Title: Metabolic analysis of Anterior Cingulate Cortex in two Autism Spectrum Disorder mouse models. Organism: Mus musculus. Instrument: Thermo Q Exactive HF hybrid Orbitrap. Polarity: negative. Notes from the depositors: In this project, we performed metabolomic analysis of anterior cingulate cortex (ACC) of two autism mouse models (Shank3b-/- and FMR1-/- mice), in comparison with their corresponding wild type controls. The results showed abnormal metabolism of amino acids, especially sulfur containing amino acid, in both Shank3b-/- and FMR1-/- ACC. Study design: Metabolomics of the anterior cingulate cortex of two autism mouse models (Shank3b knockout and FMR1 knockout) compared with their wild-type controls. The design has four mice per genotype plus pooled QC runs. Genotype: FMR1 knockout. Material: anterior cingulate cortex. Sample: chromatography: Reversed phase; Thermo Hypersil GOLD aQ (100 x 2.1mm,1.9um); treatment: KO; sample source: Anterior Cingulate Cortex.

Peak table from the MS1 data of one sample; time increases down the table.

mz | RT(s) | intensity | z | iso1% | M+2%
287.0388 | 788 | 2.2e5 | - | - | -
315.0759 | 789 | 1.5e5 | - | - | -
457.3194 | 789 | 1.1e5 | - | - | -
381.0746 | 789 | 9.7e4 | - | - | -
297.0480 | 790 | 4.7e5 | - | - | -
355.1957 | 790 | 3.1e5 | - | - | -
314.0789 | 790 | 2.4e5 | - | - | -
287.2235 | 790 | 1.3e5 | - | - | -
309.2080 | 790 | 1.4e5 | - | - | -
175.0632 | 790 | 1.1e5 | - | - | -
243.1971 | 791 | 5.9e5 | 1 | 15 | -
332.0425 | 791 | 1.8e5 | - | - | -
303.1825 | 791 | 1.2e5 | - | - | -
309.0379 | 791 | 1.7e5 | - | - | -
318.7784 | 791 | 9.5e4 | - | - | -
431.2451 | 791 | 3.9e5 | 1 | 29 | -
115.9239 | 792 | 2.9e5 | - | - | -
223.0194 | 792 | 2.2e5 | - | - | -
286.0426 | 792 | 9.9e4 | - | - | -
189.0789 | 792 | 9.3e4 | - | - | -
197.1551 | 793 | 7.5e5 | 1 | 14 | -
115.9162 | 793 | 1.5e5 | - | - | -
384.3128 | 793 | 7.4e5 | 1 | 24 | -
448.3080 | 793 | 1.0e5 | - | - | -
257.2128 | 794 | 1.0e5 | - | - | -
260.0459 | 794 | 7.2e5 | - | - | -
320.0615 | 794 | 3.1e5 | - | - | -
144.0333 | 794 | 2.3e5 | - | - | -
160.9323 | 794 | 1.1e5 | - | - | -
165.0359 | 794 | 1.0e5 | - | - | -
191.0716 | 795 | 4.6e5 | - | - | -
255.1972 | 795 | 2.9e5 | 1 | 21 | -
307.1593 | 795 | 1.0e5 | - | - | -
345.1505 | 795 | 5.1e5 | 1 | 22 | -
325.1693 | 795 | 1.0e5 | - | - | -
277.1816 | 796 | 9.9e4 | - | - | -
304.0533 | 796 | 5.3e5 | - | - | -
335.1918 | 796 | 1.6e5 | - | - | -
308.0414 | 797 | 2.8e5 | - | - | -
297.2079 | 797 | 1.1e5 | - | - | -
349.0565 | 797 | 1.6e5 | - | - | -
229.1815 | 797 | 2.3e5 | - | - | -
296.2238 | 797 | 2.2e5 | 1 | 25 | -
538.2592 | 797 | 1.4e5 | - | - | -
325.2392 | 797 | 1.4e5 | - | - | -
312.2555 | 797 | 1.3e5 | - | - | -
144.9238 | 797 | 1.0e5 | - | - | -
264.0343 | 799 | 7.1e5 | - | - | -
372.2764 | 799 | 2.6e5 | 1 | 24 | -
196.0265 | 799 | 2.1e5 | - | - | -
278.0499 | 799 | 1.9e5 | - | - | -
381.0784 | 799 | 1.4e5 | - | - | -
314.2709 | 799 | 1.2e5 | - | - | -
374.2922 | 799 | 3.8e5 | 1 | 23 | -
197.0228 | 799 | 2.4e5 | - | - | -
279.1971 | 799 | 2.4e5 | 1 | 24 | -
307.0424 | 799 | 1.1e6 | - | - | -
321.0582 | 799 | 2.0e5 | - | - | -
285.2079 | 800 | 9.8e5 | 1 | 15 | -
274.8769 | 800 | 2.2e5 | 1 | 28 | -
352.2499 | 800 | 1.9e5 | - | - | -
115.9164 | 800 | 1.5e5 | - | - | -
415.2617 | 800 | 1.1e5 | - | - | -
319.2287 | 800 | 8.6e5 | - | - | -
292.2291 | 800 | 3.3e5 | - | - | -
341.1802 | 800 | 1.2e5 | - | - | -
381.3561 | 800 | 1.1e5 | - | - | -
256.1926 | 800 | 1.0e5 | - | - | -
222.0230 | 800 | 2.6e5 | - | - | -
247.1708 | 800 | 1.5e5 | - | - | -
386.3287 | 801 | 3.4e5 | - | - | -
115.9235 | 801 | 3.1e5 | - | - | -
115.8993 | 801 | 3.0e5 | - | - | -
116.9067 | 801 | 1.6e5 | - | - | -
160.8993 | 801 | 9.7e4 | - | - | -
417.1386 | 801 | 9.6e4 | - | - | -
369.1959 | 801 | 9.5e4 | - | - | -
283.1380 | 801 | 1.7e5 | - | - | -
287.2235 | 802 | 8.1e5 | 1 | 18 | -
299.7769 | 802 | 1.3e5 | - | - | -
387.3319 | 802 | 1.1e5 | - | - | -
351.0496 | 802 | 9.6e4 | - | - | -
341.2130 | 802 | 1.1e6 | 1 | 24 | -
540.2746 | 802 | 2.8e5 | 1 | 34 | -
115.9438 | 802 | 2.8e5 | - | - | -
351.1856 | 802 | 9.8e4 | - | - | -
335.2235 | 802 | 8.4e5 | 1 | 20 | -
381.3497 | 802 | 1.6e5 | - | - | -
516.2744 | 802 | 1.3e5 | - | - | -
395.1543 | 802 | 1.1e5 | - | - | -
381.0883 | 802 | 1.0e5 | - | - | -
317.7799 | 803 | 2.7e5 | - | - | -
314.7854 | 803 | 1.3e5 | - | - | -
245.1554 | 803 | 1.2e5 | - | - | -
271.2285 | 803 | 1.0e6 | 1 | 19 | -
598.3474 | 803 | 3.0e5 | 1 | 41 | -
115.9447 | 803 | 2.1e5 | - | - | -
257.2129 | 803 | 1.3e5 | - | - | -
281.2129 | 803 | 1.1e5 | - | - | -
130.0176 | 804 | 5.0e5 | - | - | -
199.8515 | 804 | 3.6e5 | - | - | -
267.1971 | 804 | 3.1e5 | 1 | 16 | -
115.8979 | 804 | 2.4e5 | - | - | -
294.2163 | 804 | 1.6e5 | - | - | -
401.3028 | 804 | 1.6e5 | - | - | -
381.2372 | 804 | 1.3e5 | - | - | -
244.0280 | 804 | 1.1e5 | - | - | -
291.1974 | 804 | 9.3e4 | - | - | -
333.1539 | 805 | 1.1e5 | - | - | -
223.1709 | 805 | 2.9e5 | - | - | -
363.2545 | 806 | 1.6e5 | - | - | -
238.0379 | 806 | 1.5e5 | - | - | -
159.0454 | 806 | 1.1e5 | - | - | -
316.7798 | 806 | 8.3e5 | - | - | -
307.2286 | 806 | 2.4e5 | 1 | 20 | -
116.9527 | 806 | 1.4e5 | - | - | -
381.0786 | 807 | 1.7e5 | - | - | -
325.2182 | 807 | 1.3e5 | - | - | -
255.1972 | 807 | 3.5e5 | 1 | 17 | -
355.2693 | 807 | 1.8e5 | - | - | -
301.2181 | 808 | 7.8e5 | 1 | 19 | -
219.1396 | 808 | 1.6e5 | - | - | -
350.0527 | 808 | 1.8e5 | - | - | -
230.1556 | 808 | 1.0e5 | - | - | -
391.2866 | 809 | 1.9e5 | - | - | -
115.9163 | 809 | 1.4e5 | - | - | -
457.3196 | 809 | 1.3e5 | - | - | -
303.1974 | 809 | 1.3e5 | - | - | -
271.2284 | 810 | 1.0e6 | 1 | 17 | -
319.0652 | 810 | 2.5e5 | - | - | -
318.2165 | 810 | 2.1e5 | - | - | -
293.1802 | 810 | 1.8e5 | - | - | -
333.2081 | 810 | 1.5e5 | - | - | -
115.9172 | 810 | 1.1e5 | - | - | -
115.9437 | 810 | 2.9e5 | - | - | -
367.1628 | 810 | 1.8e5 | - | - | -
381.0856 | 811 | 1.8e5 | - | - | -
325.1494 | 811 | 1.5e5 | - | - | -
291.1644 | 811 | 4.2e5 | - | - | -
131.0140 | 812 | 6.6e5 | - | - | -
492.2743 | 812 | 1.3e5 | - | - | -
287.2233 | 812 | 1.2e5 | - | - | -
167.1083 | 812 | 1.5e5 | - | - | -
429.2768 | 813 | 2.8e5 | 1 | 31 | -
357.2753 | 813 | 2.0e5 | - | - | -
361.2059 | 813 | 1.6e5 | - | - | -
381.0734 | 813 | 1.9e5 | - | - | -
337.2392 | 813 | 1.1e5 | - | - | -
323.1981 | 813 | 9.5e4 | - | - | -
115.9280 | 814 | 1.0e5 | - | - | -
257.2127 | 814 | 2.7e5 | - | - | -
359.2233 | 814 | 1.6e5 | - | - | -
247.1707 | 814 | 1.3e5 | - | - | -
223.2072 | 814 | 9.4e4 | - | - | -
223.1709 | 815 | 7.2e5 | 1 | 14 | -
259.0495 | 815 | 1.5e5 | - | - | -
309.1749 | 815 | 1.5e5 | - | - | -
348.2766 | 815 | 9.7e4 | - | - | -
116.9060 | 815 | 1.5e5 | - | - | -
283.2286 | 816 | 8.8e5 | 1 | 20 | -
363.2354 | 816 | 5.9e5 | 1 | 21 | 29
419.1544 | 816 | 3.5e5 | 1 | 45 | -
115.8984 | 816 | 2.9e5 | - | - | -
494.2903 | 816 | 2.7e5 | 1 | 23 | -
362.2391 | 816 | 1.6e5 | - | - | -
436.1675 | 816 | 1.5e5 | - | - | -
435.1700 | 816 | 1.2e5 | - | - | -
301.2180 | 816 | 8.1e5 | 1 | 23 | -
296.2601 | 816 | 7.4e5 | 1 | 19 | -
242.8506 | 816 | 2.7e5 | - | - | -
496.1114 | 816 | 2.5e5 | 1 | 44 | -
401.2317 | 816 | 2.4e5 | 1 | 24 | -
396.1860 | 816 | 1.3e5 | - | - | -
211.1708 | 817 | 6.0e5 | 1 | 15 | -
310.2396 | 817 | 2.1e5 | - | - | -
137.8923 | 817 | 1.1e5 | - | - | -
641.4286 | 817 | 9.6e4 | - | - | -
317.2130 | 817 | 8.2e5 | 1 | 20 | -
162.0439 | 817 | 3.3e5 | - | - | -
315.1973 | 817 | 1.7e5 | - | - | -
440.1932 | 817 | 1.1e5 | - | - | -
267.1971 | 817 | 6.2e5 | 1 | 22 | -
221.1553 | 817 | 3.9e5 | 1 | 18 | -
116.9330 | 817 | 1.5e5 | - | - | -
323.1978 | 817 | 1.2e5 | - | - | -
251.9864 | 818 | 9.4e4 | - | - | -
485.3285 | 819 | 1.9e5 | - | - | -
381.0711 | 819 | 1.7e5 | - | - | -
381.0877 | 819 | 1.5e5 | - | - | -
395.1543 | 819 | 1.1e5 | - | - | -
321.2441 | 820 | 7.6e5 | 1 | 22 | -
431.2449 | 820 | 4.9e5 | 1 | 26 | -
299.2234 | 820 | 3.1e5 | - | - | -
471.3354 | 820 | 2.6e5 | 1 | 34 | -
287.2235 | 820 | 2.0e5 | - | - | -
394.0196 | 820 | 1.1e5 | - | - | -
521.3710 | 820 | 1.1e6 | 1 | 29 | -
281.1741 | 820 | 4.5e5 | - | - | -
235.1711 | 820 | 4.1e5 | - | - | -
363.0797 | 820 | 3.3e5 | - | - | -
